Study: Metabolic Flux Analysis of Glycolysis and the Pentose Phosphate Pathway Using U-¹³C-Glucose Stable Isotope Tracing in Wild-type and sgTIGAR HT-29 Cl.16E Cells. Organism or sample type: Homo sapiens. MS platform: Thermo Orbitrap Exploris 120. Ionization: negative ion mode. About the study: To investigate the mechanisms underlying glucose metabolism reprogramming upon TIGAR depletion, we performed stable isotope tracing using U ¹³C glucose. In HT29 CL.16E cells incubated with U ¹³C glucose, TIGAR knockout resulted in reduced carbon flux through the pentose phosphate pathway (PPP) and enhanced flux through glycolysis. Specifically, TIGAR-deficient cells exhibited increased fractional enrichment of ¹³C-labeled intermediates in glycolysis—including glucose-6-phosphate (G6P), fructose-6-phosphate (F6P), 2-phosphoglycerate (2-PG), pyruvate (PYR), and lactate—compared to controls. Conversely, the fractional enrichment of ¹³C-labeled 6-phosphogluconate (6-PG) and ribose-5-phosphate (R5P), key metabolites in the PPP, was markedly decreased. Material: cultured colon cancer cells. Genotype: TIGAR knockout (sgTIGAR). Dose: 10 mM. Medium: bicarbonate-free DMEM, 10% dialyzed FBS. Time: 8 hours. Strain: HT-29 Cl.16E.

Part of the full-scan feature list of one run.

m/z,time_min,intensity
112.052,3.40,3.2e5
116.063,3.41,4.5e5
202.026,3.41,1.8e5
143.991,3.42,4.5e5
305.023,3.42,3.9e5
118.041,3.42,2.8e5
223.020,3.42,2.6e5
387.026,3.42,2.7e5
116.973,3.43,4.3e5
134.895,3.43,3.5e5
74.024,3.43,5.8e5
105.038,3.44,4.2e5
248.072,3.44,1.7e5
119.947,3.44,1.4e6
121.944,3.44,5.0e5
219.845,3.45,7.6e5
309.941,3.45,6.9e5
255.822,3.45,6.7e5
257.819,3.45,6.2e5
221.842,3.45,4.3e5
144.866,3.45,2.3e5
273.964,3.45,1.8e5
182.930,3.45,1.4e6
135.895,3.45,1.4e6
155.911,3.45,1.1e6
116.929,3.45,8.1e5
285.001,3.45,6.6e5
184.927,3.45,6.0e5
217.048,3.45,4.8e5
194.906,3.45,2.9e5
159.905,3.45,2.4e5
308.938,3.45,2.0e5
293.823,3.45,1.9e5
565.229,3.45,1.8e5
167.834,3.46,1.5e6
118.041,3.46,1.1e6
153.869,3.46,9.2e5
130.087,3.46,7.1e5
105.038,3.46,6.9e5
170.833,3.46,6.8e5
89.043,3.46,5.5e5
168.836,3.46,4.5e5
172.830,3.46,3.4e5
201.802,3.46,3.3e5
212.839,3.46,3.3e5
578.562,3.46,3.2e5
112.052,3.46,3.1e5
576.565,3.46,2.8e5
812.394,3.46,2.4e5
126.905,3.46,2.3e5
500.635,3.46,2.3e5
574.568,3.46,2.2e5
562.588,3.46,2.2e5
136.052,3.46,2.1e5
268.801,3.46,1.7e6
74.024,3.46,1.6e6
185.076,3.46,1.4e6
266.804,3.46,1.2e6
270.798,3.46,1.2e6
123.048,3.46,7.8e5
210.842,3.46,7.5e5
132.900,3.46,7.4e5
164.836,3.46,6.8e5
208.845,3.46,6.3e5
152.884,3.46,5.3e5
167.066,3.46,5.1e5
272.795,3.46,3.8e5
502.632,3.46,3.7e5
560.591,3.46,3.6e5
328.757,3.46,3.4e5
326.760,3.46,3.3e5
284.775,3.46,3.3e5
518.606,3.46,3.0e5
273.989,3.46,2.7e5
179.056,3.46,2.6e5
324.763,3.46,2.4e5
134.047,3.46,2.4e5
247.104,3.46,2.3e5
442.677,3.46,2.3e5
558.594,3.46,2.3e5
636.521,3.46,2.3e5
458.651,3.46,2.2e5
275.987,3.46,2.1e5
262.784,3.46,2.1e5
520.604,3.46,1.9e5
282.778,3.46,1.9e5
516.609,3.46,1.9e5
446.671,3.46,1.9e5
594.536,3.46,1.7e5
135.895,3.46,1.5e6
222.047,3.46,1.2e6
166.837,3.46,1.0e6
168.832,3.46,8.3e5
150.887,3.46,6.6e5
96.922,3.46,5.3e5
283.081,3.46,5.3e5
146.867,3.46,4.1e5
263.126,3.46,3.8e5
225.054,3.46,3.7e5
348.933,3.46,3.5e5
